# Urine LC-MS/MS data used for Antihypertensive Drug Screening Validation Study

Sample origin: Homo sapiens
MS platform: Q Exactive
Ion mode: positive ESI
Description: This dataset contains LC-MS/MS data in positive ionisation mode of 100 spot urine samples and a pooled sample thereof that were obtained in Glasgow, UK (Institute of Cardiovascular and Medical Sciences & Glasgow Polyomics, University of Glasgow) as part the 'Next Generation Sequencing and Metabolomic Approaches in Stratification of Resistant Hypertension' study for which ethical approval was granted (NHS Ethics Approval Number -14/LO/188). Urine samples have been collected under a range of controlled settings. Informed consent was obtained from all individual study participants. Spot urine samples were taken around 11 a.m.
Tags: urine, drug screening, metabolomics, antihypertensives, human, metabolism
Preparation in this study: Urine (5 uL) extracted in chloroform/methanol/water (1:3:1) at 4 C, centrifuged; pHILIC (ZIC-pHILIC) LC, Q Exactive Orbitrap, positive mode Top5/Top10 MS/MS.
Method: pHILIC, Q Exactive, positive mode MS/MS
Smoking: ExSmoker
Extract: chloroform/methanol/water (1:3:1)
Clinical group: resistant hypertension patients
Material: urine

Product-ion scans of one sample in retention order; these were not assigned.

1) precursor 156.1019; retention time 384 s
strong (>30%): 112.0756
medium (5-30%): 67.0544 84.0809 94.0649 95.0496 138.0923 156.1015
weak (<5%): 69.0699 70.0649 95.0600 96.0442 97.0520 110.0597 110.0958

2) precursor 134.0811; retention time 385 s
strong (>30%): 56.0498 74.0601
medium (5-30%): 88.0392 105.0334 134.0816
weak (<5%): 55.0546 98.1329

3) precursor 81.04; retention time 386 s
strong (>30%): 53.9977 54.0342

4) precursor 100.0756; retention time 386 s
strong (>30%): 100.0754
medium (5-30%): 55.0547 56.0498 58.0656 82.0653
weak (<5%): 58.0290 68.0496 72.0444 72.0810 83.0728 83.0858

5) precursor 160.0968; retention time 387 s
strong (>30%): 98.0602 98.0962 100.0755 142.0865 160.0967
medium (5-30%): 56.0499 69.0336 70.0650 86.0605 101.0600 124.0761
weak (<5%): 55.0546 59.0493 96.0808

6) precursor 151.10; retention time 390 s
strong (>30%): 86.0597 87.0634
medium (5-30%): 127.9957
weak (<5%): 62.9909 73.0104 81.0446 89.0595

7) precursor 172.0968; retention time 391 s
strong (>30%): 137.0593 154.0862
medium (5-30%): 62.9293 79.0544 81.0695 98.0600 107.9505 109.0644 110.0596 112.0757 126.0909 126.1103 130.9664 172.0974

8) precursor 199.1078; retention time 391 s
strong (>30%): 69.0699 111.1173 121.0758 135.0915 163.0867 181.0961 199.1068
medium (5-30%): 55.0546 66.0339 70.0654 108.0686 109.0763 125.0703 133.0755

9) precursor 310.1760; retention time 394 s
strong (>30%): 84.0445 91.0544 130.0502
medium (5-30%): 83.0600 129.0654 136.0755 147.0769 247.1076 248.0908 265.1164
weak (<5%): 56.0498 85.0287 101.0704 219.1120

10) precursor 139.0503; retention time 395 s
strong (>30%): 93.0452 121.0393
weak (<5%): 66.0340 67.9863 68.9096 111.0553 113.9894 122.0600 139.0501

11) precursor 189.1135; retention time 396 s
strong (>30%): 66.0340 107.0603 148.0869 189.1127
weak (<5%): 106.9050 123.9648 127.9174 171.0859

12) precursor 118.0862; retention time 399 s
strong (>30%): 58.0656 118.0859
medium (5-30%): 59.0731 76.0760 100.0755

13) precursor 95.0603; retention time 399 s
strong (>30%): 53.9978 54.0343 95.0601
weak (<5%): 68.0496

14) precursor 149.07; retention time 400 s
strong (>30%): 125.9975 134.0475 149.0710
medium (5-30%): 62.9293 106.0525
weak (<5%): 59.0493 60.0791 73.0649

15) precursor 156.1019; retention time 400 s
strong (>30%): 112.0756
medium (5-30%): 67.0544 69.0699 84.0809 94.0649 95.0490 97.0521 138.0910 156.1018
weak (<5%): 110.0597 126.0916

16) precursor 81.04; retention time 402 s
strong (>30%): 53.9978 54.0343

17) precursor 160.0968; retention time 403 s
strong (>30%): 70.0650 98.0601 98.0961 100.0755 142.0865 160.0967
medium (5-30%): 56.0497 59.0493 69.0337 86.0596 96.0808 101.0597 124.0764
weak (<5%): 55.0546

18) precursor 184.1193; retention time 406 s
strong (>30%): 71.0605 113.0817 184.1202
medium (5-30%): 68.0246 114.0666 125.0227 138.0555 139.0625 166.0507 166.0852
weak (<5%): 69.0449 79.0178 86.0710 96.0442

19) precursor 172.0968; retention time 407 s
strong (>30%): 137.0592 154.0863
medium (5-30%): 62.9293 79.0544 81.0703 107.9505 109.0652 110.0606 112.0757 121.9666 126.0915 130.9664 172.0963
weak (<5%): 67.0543

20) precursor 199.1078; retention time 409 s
strong (>30%): 69.0699 111.1174 121.0758 133.0754 135.0915 163.0870 181.0959 199.1069
medium (5-30%): 66.0339 70.0649 108.0676 109.0765 158.1549 171.0880

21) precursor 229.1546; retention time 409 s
strong (>30%): 70.0650 229.1571
medium (5-30%): 58.0655 84.0810 142.0865
weak (<5%): 60.0809 91.9827 96.0808 100.8577 105.0365 122.0843 151.0870 188.0909

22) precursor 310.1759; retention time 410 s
strong (>30%): 84.0444 91.0542 130.0500
medium (5-30%): 83.0606 129.0653 136.0754 147.0765 247.1068 248.0902 265.1198
weak (<5%): 56.0497 85.0285 101.0703 219.1119

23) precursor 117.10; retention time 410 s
strong (>30%): 72.0444 74.0964 100.0754 117.1025
weak (<5%): 78.0913

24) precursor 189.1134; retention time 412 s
strong (>30%): 66.0340 107.0603 148.0866 189.1127
weak (<5%): 106.9050

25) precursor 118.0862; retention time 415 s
strong (>30%): 58.0656 118.0859
medium (5-30%): 53.0389 59.0731 76.0760 100.0753

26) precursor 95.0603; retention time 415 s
strong (>30%): 53.9978 54.0343
medium (5-30%): 95.0601

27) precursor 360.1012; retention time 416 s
strong (>30%): 105.0335 134.0477 149.0710 198.0218 212.0386 360.0998
medium (5-30%): 106.0370 106.0650 107.0729 122.0600 165.0124 180.0355 181.0733 327.1213

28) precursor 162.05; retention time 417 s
strong (>30%): 105.0334
medium (5-30%): 53.0390
weak (<5%): 60.0809 84.0809 95.0495 102.0909 103.0387 144.1013

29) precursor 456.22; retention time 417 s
strong (>30%): 58.0656
medium (5-30%): 149.0955 456.2175
weak (<5%): 59.0653 240.0876 245.1520 338.9063 451.8225

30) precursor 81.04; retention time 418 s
strong (>30%): 53.9977 54.0342
weak (<5%): 70.9312
